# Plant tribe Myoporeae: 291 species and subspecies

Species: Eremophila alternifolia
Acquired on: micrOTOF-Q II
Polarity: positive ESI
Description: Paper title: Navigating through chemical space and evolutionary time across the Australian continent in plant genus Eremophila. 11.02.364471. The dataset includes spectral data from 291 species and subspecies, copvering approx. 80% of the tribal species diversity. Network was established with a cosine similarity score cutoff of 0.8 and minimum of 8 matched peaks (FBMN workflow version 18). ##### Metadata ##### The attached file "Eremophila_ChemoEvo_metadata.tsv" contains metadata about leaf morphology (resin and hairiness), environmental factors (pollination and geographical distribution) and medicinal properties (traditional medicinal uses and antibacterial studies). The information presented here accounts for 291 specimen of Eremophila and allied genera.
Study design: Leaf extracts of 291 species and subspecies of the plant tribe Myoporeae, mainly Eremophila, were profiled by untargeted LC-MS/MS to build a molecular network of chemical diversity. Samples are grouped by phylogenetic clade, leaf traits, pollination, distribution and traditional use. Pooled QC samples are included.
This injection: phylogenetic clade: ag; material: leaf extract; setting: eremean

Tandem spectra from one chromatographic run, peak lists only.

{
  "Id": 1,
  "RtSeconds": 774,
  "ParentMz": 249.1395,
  "masses": [95.0129,147.0807,83.0495,121.0995,81.0705,129.0701,79.0550,119.0884,96.0185,91.0560,151.0742,69.0351,149.0989],
  "heights": [999,239,228,61,55,45,43,39,34,31,22,22,21]
}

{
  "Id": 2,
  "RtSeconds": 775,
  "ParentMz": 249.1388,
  "masses": [95.0131,83.0494,147.0804,119.0861,121.1015,96.0162,129.0707,79.0546,93.0717,81.0700,91.0550,148.0837,105.0692,151.0744,125.0619],
  "heights": [999,350,286,76,68,61,55,46,41,41,33,27,25,21,21]
}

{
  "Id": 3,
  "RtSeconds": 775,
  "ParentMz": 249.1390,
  "masses": [95.0131,83.0489,147.0805,119.0861,121.1008,96.0159,79.0533,129.0695,81.0696,93.0701,91.0543,151.0756,105.0697,97.0648],
  "heights": [999,345,219,69,60,54,46,44,35,33,27,24,23,21]
}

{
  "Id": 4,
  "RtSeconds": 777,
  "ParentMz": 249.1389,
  "masses": [95.0131,83.0492,147.0807,119.0855,121.1014,96.0165,129.0701,79.0540,81.0700,93.0704,91.0551,148.0842,151.0760],
  "heights": [999,341,238,71,63,52,50,40,37,37,34,22,22]
}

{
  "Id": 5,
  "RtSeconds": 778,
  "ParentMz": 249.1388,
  "masses": [95.0132,83.0493,147.0808,119.0860,121.1015,96.0166,129.0700,81.0700,93.0705,79.0546,91.0551,151.0754],
  "heights": [999,331,221,61,59,48,44,38,34,32,28,21]
}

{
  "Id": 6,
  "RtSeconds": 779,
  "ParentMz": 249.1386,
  "masses": [95.0131,83.0490,147.0806,119.0855,121.1013,96.0167,129.0700,79.0541,81.0700,93.0701,91.0550,151.0754,148.0843],
  "heights": [999,340,227,66,59,45,44,37,35,33,29,23,21]
}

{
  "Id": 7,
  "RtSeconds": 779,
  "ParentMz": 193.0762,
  "masses": [91.0548,95.0124,119.0876,129.0702,79.0538,147.0825,81.0318,117.0687,77.0387,107.0484,103.0520,128.0626,93.0699,104.0576,130.0718,132.0563,105.0703,81.0682,133.0548,97.0692,118.0763,120.0858],
  "heights": [999,849,771,564,490,410,405,286,187,161,147,146,144,143,126,122,114,112,96,77,65,65]
}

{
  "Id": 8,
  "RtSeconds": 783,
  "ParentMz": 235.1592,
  "masses": [95.0126,69.0699,93.0725,123.0449,83.0892,121.0643,96.0165,91.0535,79.0519,107.0857],
  "heights": [999,381,208,141,136,98,96,92,86,54]
}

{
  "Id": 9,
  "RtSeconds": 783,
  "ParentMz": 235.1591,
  "masses": [95.0132,69.0699,83.0846,97.0151,93.0773,123.0410,95.0883,175.1271,96.0158,137.0541],
  "heights": [999,227,152,80,77,72,71,65,55,51]
}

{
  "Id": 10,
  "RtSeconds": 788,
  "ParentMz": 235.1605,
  "masses": [95.0138,69.0701,83.0833,81.0307,123.0469,93.0715,95.0901,119.0848,143.0860,121.0613],
  "heights": [999,284,110,99,86,68,55,49,48,47]
}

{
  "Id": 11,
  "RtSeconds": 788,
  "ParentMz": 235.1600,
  "masses": [95.0143,69.0696,83.0837,96.0162,95.0893,123.0430,93.0706,121.0600,121.0988,107.0849,70.0697,91.0538,123.1140],
  "heights": [999,315,124,91,78,73,66,59,55,50,49,45,37]
}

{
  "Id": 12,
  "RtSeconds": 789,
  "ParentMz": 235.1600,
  "masses": [95.0131,69.0690,123.0421,93.0684,121.0622,83.0855,95.0462,81.0312,95.0843,96.0126,81.0689,105.0705,131.0882,161.1019,149.0931,77.0353,137.0579],
  "heights": [999,284,132,106,78,77,70,59,54,51,42,42,37,35,32,31,30]
}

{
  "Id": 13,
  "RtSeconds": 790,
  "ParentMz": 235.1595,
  "masses": [95.0134,69.0698,83.0848,123.0445,95.0477,93.0695,70.0762,135.0859,95.0859,137.0575,81.0703,105.0691,67.0646,79.0507,149.1623,109.1023,147.0873,85.0647,121.0641,96.0173,133.0984,107.0844],
  "heights": [999,212,149,79,64,55,45,44,40,39,35,35,35,35,34,33,32,31,31,29,26,25]
}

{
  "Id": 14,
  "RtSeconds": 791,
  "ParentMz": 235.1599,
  "masses": [95.0129,69.0688,83.0873,121.0642,93.0700,81.0342,95.0852,96.0164,67.0540,91.0559,121.1024,147.0819,105.0668,81.0702,95.0500,70.0724,178.1186],
  "heights": [999,338,125,119,97,94,92,80,52,47,43,41,39,37,37,35,33]
}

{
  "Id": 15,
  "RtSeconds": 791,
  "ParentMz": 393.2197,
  "masses": [376.2570,191.1427,219.1422,377.2590,201.1271,297.1711,95.0519,209.1609,133.1045,297.2267,268.1466,175.1460,264.1329,176.1376,315.2016,315.1701,134.0997],
  "heights": [999,300,176,171,159,136,105,105,85,80,73,66,65,61,59,56,46]
}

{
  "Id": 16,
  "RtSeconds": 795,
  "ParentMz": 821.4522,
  "masses": [375.2176,297.1755,393.2290,309.1686,333.2071,315.1903,376.2142,357.2083,113.0990,394.2227,298.1804,334.2095,201.1344,205.1730,411.2457,175.1447,237.1477,323.1867,281.1671,203.1543,377.2343,287.2079],
  "heights": [999,584,574,327,291,270,218,194,190,149,105,98,89,89,88,80,80,75,70,63,60,58]
}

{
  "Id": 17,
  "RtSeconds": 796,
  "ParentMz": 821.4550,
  "masses": [375.2171,297.1724,393.2297,315.1909,309.1662,333.2052,394.2307,357.2090,113.0962,376.2256,298.1850,175.1474,201.1338,237.1470,411.2359,357.2899,251.1658,205.1670,323.1796,219.1417,316.1977,305.2067],
  "heights": [999,581,400,341,281,255,196,192,191,188,149,122,112,111,91,81,75,72,69,69,68,67]
}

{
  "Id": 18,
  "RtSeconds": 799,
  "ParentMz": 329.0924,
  "masses": [227.0696,153.0213,199.0769,255.0660,228.0765,273.0720,149.0259,256.0682,274.0764,91.0523,275.0865,200.0774,227.2381,154.0226,229.0799],
  "heights": [999,547,478,352,208,186,178,96,80,67,61,55,53,49,48]
}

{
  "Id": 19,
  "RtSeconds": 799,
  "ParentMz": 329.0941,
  "masses": [227.0716,199.0775,153.0178,255.0680,149.0228,273.0782,228.0741,200.0788,274.0831,154.0222,256.0701,91.0536,150.0295,209.0572,255.1915,275.0796],
  "heights": [999,598,538,405,331,234,209,108,82,80,68,47,33,31,28,26]
}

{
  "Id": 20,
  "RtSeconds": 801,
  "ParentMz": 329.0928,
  "masses": [227.0712,199.0761,153.0188,255.0649,149.0233,273.0765,228.0728,274.0794,200.0788,91.0556,150.0300,256.0681,154.0228,111.0257,171.0424,167.0403,145.0221,229.0742,196.0600,71.0544,154.0563],
  "heights": [999,609,587,445,241,210,182,67,59,56,46,45,40,29,28,25,24,24,22,21,21]
}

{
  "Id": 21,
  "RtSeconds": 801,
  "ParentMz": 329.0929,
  "masses": [227.0717,199.0753,153.0181,255.0667,273.0785,149.0244,228.0715,256.0696,200.0811,91.0563,154.0255,274.0925,150.0262,209.0540,177.0749,178.0571,228.1260,103.0518],
  "heights": [999,540,529,349,286,223,170,100,59,48,44,39,34,27,24,23,23,21]
}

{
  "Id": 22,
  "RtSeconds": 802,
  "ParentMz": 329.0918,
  "masses": [227.0724,153.0187,199.0763,255.0657,149.0231,273.0792,228.0741,256.0708,200.0781,154.0244,274.0760,91.0543,185.0537,229.0726,274.1135],
  "heights": [999,580,557,350,331,188,114,100,85,71,43,36,29,27,23]
}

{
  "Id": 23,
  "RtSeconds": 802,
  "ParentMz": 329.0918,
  "masses": [227.0708,153.0195,199.0746,255.0656,149.0237,273.0775,228.0730,200.0778,154.0230,274.0762,256.0733,91.0570,106.0381,229.0678,235.1958,150.0283,72.8897],
  "heights": [999,663,485,427,294,199,166,141,81,72,57,42,35,34,32,31,29]
}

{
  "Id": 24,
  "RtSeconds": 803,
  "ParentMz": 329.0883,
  "masses": [227.0700,153.0198,199.0744,255.0666,149.0226,273.0840,200.0780,274.0762,228.0741,256.0613,91.0534,150.0224,57.0361,173.1300,81.0717,145.1081,107.0467],
  "heights": [999,967,659,435,384,382,146,126,123,113,70,69,57,53,52,52,49]
}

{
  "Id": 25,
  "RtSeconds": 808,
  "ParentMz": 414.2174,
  "masses": [266.1539,312.1653,119.0875,267.1634,81.0687,137.1324,350.2121,165.1269,135.0774,350.1638,313.1649,212.0652,258.0800,184.0777,95.0828,164.1093],
  "heights": [999,576,231,211,157,150,143,79,77,76,75,72,65,63,61,55]
}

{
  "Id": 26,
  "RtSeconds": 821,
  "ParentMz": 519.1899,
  "masses": [399.1429,83.0494,125.0595,245.0080,381.1401,337.0706,365.0620,400.1503,382.1338,181.1227,347.0529,135.1202,337.1319,299.1007,319.0608,339.1219,81.0705,401.1466,246.0166,363.1187,107.0842,219.0220],
  "heights": [999,751,659,544,345,344,334,244,227,215,183,161,155,153,145,116,109,102,88,87,86,82]
}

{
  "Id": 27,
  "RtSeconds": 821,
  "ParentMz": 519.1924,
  "masses": [399.1448,83.0494,125.0607,245.0048,381.1329,400.1454,365.0648,337.0683,135.1149,382.1289,137.1330,81.0689,401.1520,325.0662,365.1129,181.1185,319.0545,347.0522,219.0247,246.0136,95.0846,163.1104],
  "heights": [999,900,691,593,497,369,283,280,260,195,187,182,180,172,169,168,139,117,114,104,102,98]
}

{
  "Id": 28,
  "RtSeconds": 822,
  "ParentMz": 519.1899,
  "masses": [399.1480,83.0494,245.0093,125.0592,381.1356,365.0659,135.1167,400.1609,337.0708,382.1443,137.1297,181.1229,84.0531,81.0691,366.0722,401.1681,319.0655,297.0754,97.0646,338.0722,107.0856,271.1302],
  "heights": [999,787,475,456,444,359,302,286,234,209,196,183,166,158,147,146,133,100,99,87,87,86]
}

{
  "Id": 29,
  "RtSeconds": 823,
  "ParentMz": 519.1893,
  "masses": [399.1447,83.0496,125.0609,381.1370,245.0103,337.0691,400.1480,135.1137,365.0711,181.1238,319.0552,382.1281,366.0648,401.1582,363.1280,137.1320,343.0747,81.0698,365.1360,483.2011,271.1223,501.1969],
  "heights": [999,890,622,554,539,398,367,353,272,269,175,174,155,152,137,120,118,111,109,105,98,98]
}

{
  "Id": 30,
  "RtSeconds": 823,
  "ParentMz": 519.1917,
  "masses": [83.0489,399.1438,125.0595,381.1309,245.0080,337.0693,400.1455,365.0600,135.1173,382.1359,181.1214,401.1757,366.0699,363.1215,93.0697,299.0881,81.0707,95.0825,165.1229,417.1259,325.0650,163.1086],
  "heights": [999,961,555,427,403,300,253,244,235,208,198,192,143,106,104,100,98,85,71,67,66,65]
}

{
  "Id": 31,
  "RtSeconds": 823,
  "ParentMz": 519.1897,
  "masses": [83.0487,399.1432,381.1346,125.0597,245.0097,365.0671,135.1176,337.0730,400.1527,319.0675,401.1543,382.1283,137.1344,347.0572,163.1131,181.1232,343.0836,299.0861,246.0113,84.0524,95.0831,363.1214],
  "heights": [999,914,619,618,475,311,305,297,275,229,225,206,145,141,130,130,123,115,114,106,106,104]
}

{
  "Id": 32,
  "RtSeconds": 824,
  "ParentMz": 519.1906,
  "masses": [83.0492,399.1432,125.0602,381.1348,245.0099,337.0715,365.0652,400.1471,135.1175,382.1373,319.0596,347.0578,246.0049,401.1616,137.1364,181.1252,338.0825,81.0697,366.0834,299.0862,363.1239,271.1638],
  "heights": [999,873,542,522,442,305,238,237,166,154,153,143,123,121,115,105,102,93,88,87,84,77]
}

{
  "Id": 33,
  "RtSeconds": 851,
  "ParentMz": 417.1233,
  "masses": [131.0488,103.0531,132.0537],
  "heights": [999,117,105]
}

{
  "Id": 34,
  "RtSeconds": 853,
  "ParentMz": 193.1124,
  "masses": [105.0705,91.0558,79.0541,119.0852,93.0706,81.0695,77.0403,123.0928,106.0755,95.0852,147.1204,103.0544,117.0723,107.0874,133.1037,83.0485,121.0628,92.0580,118.0743,67.0518,131.0809,177.0911],
  "heights": [999,333,247,230,131,116,93,83,81,76,73,72,72,71,71,60,60,56,54,53,48,45]
}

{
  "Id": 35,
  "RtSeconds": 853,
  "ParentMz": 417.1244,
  "masses": [131.0497,103.0540,132.0530],
  "heights": [999,127,121]
}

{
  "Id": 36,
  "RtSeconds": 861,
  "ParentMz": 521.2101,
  "masses": [401.1560,137.1329,83.0484,402.1597,503.2084,125.0597,165.1261,138.1390,419.1719,321.0717,95.0856,383.1501,299.0894,84.0521,135.1207,81.0690,104.1079,184.0656,107.0866,273.1448,79.0513,273.2056],
  "heights": [999,425,268,223,182,173,157,154,112,107,106,101,98,92,79,79,78,64,63,61,52,52]
}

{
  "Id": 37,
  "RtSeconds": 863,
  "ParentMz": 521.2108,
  "masses": [401.1596,137.1337,402.1623,83.0491,503.2054,81.0702,383.1446,125.0622,165.1312,347.0534,245.0051,403.1575,365.0818,163.1095,82.0705,339.0826,138.1380,181.1204,135.1186,419.1586,319.0662,183.1373],
  "heights": [999,508,259,178,128,114,97,92,74,66,61,58,56,56,55,55,54,54,53,49,48,44]
}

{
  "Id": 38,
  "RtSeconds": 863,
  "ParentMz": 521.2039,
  "masses": [401.1578,137.1332,402.1633,83.0486,81.0673,165.1277,383.1563,125.0592,503.1997,321.0665,95.0852,319.0622,365.0612,299.0941,373.1478,366.0794,347.0470,419.1501,107.0851,147.1182,135.1201,138.1355],
  "heights": [999,401,302,238,146,140,135,121,111,88,79,78,73,67,65,63,62,61,59,59,56,56]
}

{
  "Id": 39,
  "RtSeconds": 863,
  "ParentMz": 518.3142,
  "masses": [401.1605,83.0484,184.0740,125.0599,137.1331,104.1074,135.1160,319.0606,365.0652,81.0711,163.1158,501.1913,181.1213,165.1267,347.0555,337.0774,503.2181,85.0650,219.0327,293.0838,417.2233,383.1420],
  "heights": [999,739,577,491,472,384,277,234,225,212,177,175,149,143,134,131,124,122,118,118,118,92]
}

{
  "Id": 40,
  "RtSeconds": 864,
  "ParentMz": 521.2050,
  "masses": [401.1620,83.0485,137.1331,402.1608,125.0613,81.0702,337.0682,165.1270,365.0720,503.2050,95.0833,219.0269,319.0597,383.1407,347.0542,135.1183,147.1204,403.1689,299.0910,273.1403,107.0877,320.0677],
  "heights": [999,315,303,216,116,105,86,78,78,77,76,74,72,72,64,62,54,54,51,49,48,44]
}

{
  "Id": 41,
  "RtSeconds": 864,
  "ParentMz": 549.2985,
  "masses": [137.1316,81.0687,165.1275,83.0472,183.1386,138.1328,181.1257,135.1188,147.1232,531.1931,95.0855,184.1338,166.1272,107.0803,139.0795,125.0604,164.1016,313.1495,229.0952,269.1481,331.1556,349.1839],
  "heights": [999,264,247,208,203,199,169,162,105,99,87,84,78,77,70,69,60,59,57,55,55,50]
}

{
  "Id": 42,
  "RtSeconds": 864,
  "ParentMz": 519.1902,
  "masses": [401.1597,83.0484,137.1326,125.0604,184.0715,319.0613,135.1148,365.0701,337.0646,104.1087,402.1554,81.0704,383.1514,165.1280,163.1077,347.0542,181.1209,107.0861,503.2098,501.1870,419.1459,445.1274],
  "heights": [999,858,581,369,256,242,232,228,208,183,168,156,150,139,134,133,95,83,80,69,69,69]
}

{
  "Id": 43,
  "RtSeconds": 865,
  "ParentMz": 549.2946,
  "masses": [137.1322,165.1307,183.1388,138.1378,83.0479,135.1164,181.1227,125.0627,531.2037,147.1178,81.0720,95.0867,367.1784,109.1055,455.2724,163.1132,549.2963,226.1513,349.1818,249.1454,358.1863,107.0852],
  "heights": [999,212,190,145,115,95,92,92,88,86,77,74,58,57,56,54,54,52,52,51,49,48]
}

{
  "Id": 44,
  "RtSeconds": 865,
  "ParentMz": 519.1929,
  "masses": [401.1621,83.0496,125.0595,137.1337,184.0731,319.0570,181.1222,365.0692,337.0724,135.1182,104.1084,81.0709,163.1135,95.0849,165.1268,503.2046,347.0545,320.0612,402.1582,291.0720,107.0878,383.1425],
  "heights": [999,839,755,342,326,313,302,295,284,271,243,196,150,134,131,119,113,110,110,106,99,99]
}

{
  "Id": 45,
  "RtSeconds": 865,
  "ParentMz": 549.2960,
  "masses": [137.1324,165.1273,83.0484,81.0706,181.1232,147.1132,95.0869,183.1349,303.1544,138.1414,125.0603,395.2328,455.2841,107.0849,182.1205,91.0468,325.0587,267.1501,249.1483,85.0646,126.0648,109.0977],
  "heights": [999,258,195,171,109,95,80,71,66,60,60,56,49,48,45,44,42,41,40,39,39,38]
}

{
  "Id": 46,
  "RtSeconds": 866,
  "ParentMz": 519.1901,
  "masses": [83.0488,401.1584,125.0605,365.0622,137.1330,337.0692,135.1159,319.0629,184.0758,347.0490,291.0647,501.1892,165.1307,181.1235,402.1612,104.1052,163.1112,366.0732,81.0696,139.0732,182.1275,320.0618],
  "heights": [999,691,651,435,429,339,321,216,200,172,147,124,111,109,104,103,100,95,91,90,87,81]
}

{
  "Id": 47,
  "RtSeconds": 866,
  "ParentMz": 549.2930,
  "masses": [137.1321,165.1274,147.1176,183.1376,95.0858,125.0598,83.0495,531.2099,81.0727,163.1153,138.1362,181.1188,201.1297,105.0673,148.1225,265.8935,107.0858,109.0994,166.1285,184.1461,249.1627,197.0593],
  "heights": [999,326,218,207,187,167,140,114,111,77,68,65,55,53,53,53,50,50,50,50,50,47]
}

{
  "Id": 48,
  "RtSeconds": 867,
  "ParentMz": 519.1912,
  "masses": [83.0488,125.0585,401.1583,365.0683,337.0714,135.1165,137.1322,319.0632,81.0700,347.0530,181.1219,184.0745,501.1980,291.0702,104.1071,163.1136,503.1988,419.1485,95.0850,107.0848,93.0753,109.1028],
  "heights": [999,682,654,353,351,316,259,257,197,189,181,155,135,126,119,114,113,113,97,93,77,76]
}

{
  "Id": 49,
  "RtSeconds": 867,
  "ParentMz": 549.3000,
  "masses": [137.1329,165.1250,181.1274,147.1175,125.0638,531.2107,138.1352,81.0699,135.1157,367.1703,95.0862,182.1297,249.1428,109.0979,166.1315,183.1390,107.0839,433.2643,85.0629,314.1381,429.1432,328.1765],
  "heights": [999,321,147,139,139,133,131,126,79,79,66,62,57,56,50,49,47,47,46,46,45,44]
}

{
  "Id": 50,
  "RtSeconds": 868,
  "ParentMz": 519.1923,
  "masses": [83.0491,125.0594,401.1579,365.0645,137.1322,135.1172,337.0751,319.0636,81.0693,181.1236,163.1114,291.0678,347.0612,501.1799,184.0723,95.0852,104.1053,320.0663,339.0829,402.1530,483.1782,93.0699],
  "heights": [999,560,400,335,279,260,236,235,135,123,121,119,110,91,91,88,88,74,72,70,65,64]
}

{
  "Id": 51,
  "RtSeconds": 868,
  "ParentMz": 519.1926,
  "masses": [83.0488,125.0603,401.1580,365.0663,135.1177,319.0650,337.0735,137.1328,181.1213,163.1121,291.0654,81.0698,501.2007,347.0611,366.0685,126.0617,417.1382,104.1093,107.0848,383.1490,320.0592,309.0744],
  "heights": [999,599,499,331,282,260,232,184,141,127,118,115,102,95,88,87,83,80,79,79,75,75]
}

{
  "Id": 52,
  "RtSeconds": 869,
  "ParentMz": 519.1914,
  "masses": [83.0496,125.0601,401.1564,365.0650,137.1331,135.1170,337.0688,319.0568,81.0692,181.1207,501.1942,165.1262,163.1143,347.0504,483.1837,84.0510,95.0866,320.0614,339.0955,366.0704,291.0694,184.0751],
  "heights": [999,563,449,342,299,270,247,245,233,144,128,116,115,93,87,79,78,73,72,72,71,70]
}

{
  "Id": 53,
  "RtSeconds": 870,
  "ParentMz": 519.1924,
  "masses": [83.0495,125.0606,401.1624,365.0652,337.0678,137.1320,135.1172,319.0629,181.1216,81.0699,184.0717,501.1869,347.0646,95.0865,219.0244,84.0524,291.0676,165.1278,107.0895,365.1357,104.1077,163.1144],
  "heights": [999,510,416,300,241,207,205,204,162,125,110,108,103,94,92,91,90,85,78,75,72,71]
}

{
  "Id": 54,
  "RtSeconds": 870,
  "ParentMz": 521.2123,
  "masses": [401.1618,83.0488,137.1334,125.0605,81.0690,135.1183,402.1624,337.0659,165.1279,365.0667,319.0602,95.0854,163.1099,181.1192,383.1458,299.0943,366.0736,183.1420,503.2126,138.1350,245.0036,109.1011],
  "heights": [999,835,615,371,282,230,213,202,172,152,148,137,127,112,111,111,105,96,93,89,85,83]
}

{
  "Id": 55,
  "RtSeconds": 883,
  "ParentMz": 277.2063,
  "masses": [93.0703,79.0527,107.0857,81.0688,121.1018,135.1173,95.0874,91.0543,67.0533,122.1020,105.0673,69.0697,149.1331,77.0387,119.0867,133.1041,71.0470,109.1050,131.0840,83.0820,123.1197,143.0812],
  "heights": [999,633,525,302,302,274,219,204,130,124,120,105,100,96,88,83,63,59,52,51,45,45]
}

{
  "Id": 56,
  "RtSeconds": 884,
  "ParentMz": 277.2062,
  "masses": [93.0706,79.0538,107.0850,81.0692,121.0985,135.1172,91.0552,67.0535,119.0859,109.0994,105.0709,133.1012,69.0688,95.0886,94.0726,149.1315,77.0420,131.0884,122.0992,134.1003,83.0567,83.0889],
  "heights": [999,772,384,354,345,324,174,165,165,143,138,125,123,119,83,73,72,64,63,55,52,51]
}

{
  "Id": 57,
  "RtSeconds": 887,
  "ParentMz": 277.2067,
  "masses": [93.0705,79.0539,107.0863,121.1008,91.0532,81.0699,77.0386,95.0846,135.1162,109.1013,67.0535,69.0694,149.1336,94.0713,97.1015,105.0752,123.1170,133.1002,119.0878,143.0822,146.0992,83.0854],
  "heights": [999,556,399,312,287,270,200,180,169,150,142,116,109,77,66,64,62,52,52,43,41,41]
}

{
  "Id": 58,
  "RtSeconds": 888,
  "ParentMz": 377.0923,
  "masses": [105.0339,77.0389,106.0350,292.1979,199.0739,227.0707],
  "heights": [999,131,83,52,30,29]
}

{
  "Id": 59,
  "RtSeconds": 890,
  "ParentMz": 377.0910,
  "masses": [105.0338,106.0362,77.0381,227.0688,302.1928,199.0760,228.0884],
  "heights": [999,110,61,38,24,23,22]
}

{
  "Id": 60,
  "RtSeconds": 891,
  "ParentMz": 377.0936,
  "masses": [105.0336,77.0389,106.0406,302.1858,227.0710,292.2061,209.1568],
  "heights": [999,102,58,37,32,27,26]
}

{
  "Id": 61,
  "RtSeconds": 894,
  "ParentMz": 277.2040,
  "masses": [93.0700,79.0545,107.0853,121.0996,135.1181,91.0519,81.0702,95.0865,105.0697,67.0550,149.1313,69.0729,133.1022,77.0366,119.0815,109.1008,94.0733,95.0469,83.0851,105.0442],
  "heights": [999,554,475,242,240,199,179,178,176,137,132,119,116,105,95,87,78,69,58,46]
}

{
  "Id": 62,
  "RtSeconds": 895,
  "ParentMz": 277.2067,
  "masses": [93.0697,79.0540,107.0855,91.0545,81.0673,135.1182,69.0694,95.0871,121.1022,67.0527,119.0797,105.0696,77.0371,85.0626,109.1013,105.0418,133.1022,83.0821,108.0874,94.0738,106.0696,123.0777],
  "heights": [999,743,562,266,241,196,162,158,158,149,149,143,137,98,92,88,69,65,64,61,52,46]
}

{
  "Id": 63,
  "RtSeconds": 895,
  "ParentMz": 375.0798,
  "masses": [105.0332,77.0399,106.0366,109.1037,255.0652,302.1877,208.1324],
  "heights": [999,110,90,65,60,50,48]
}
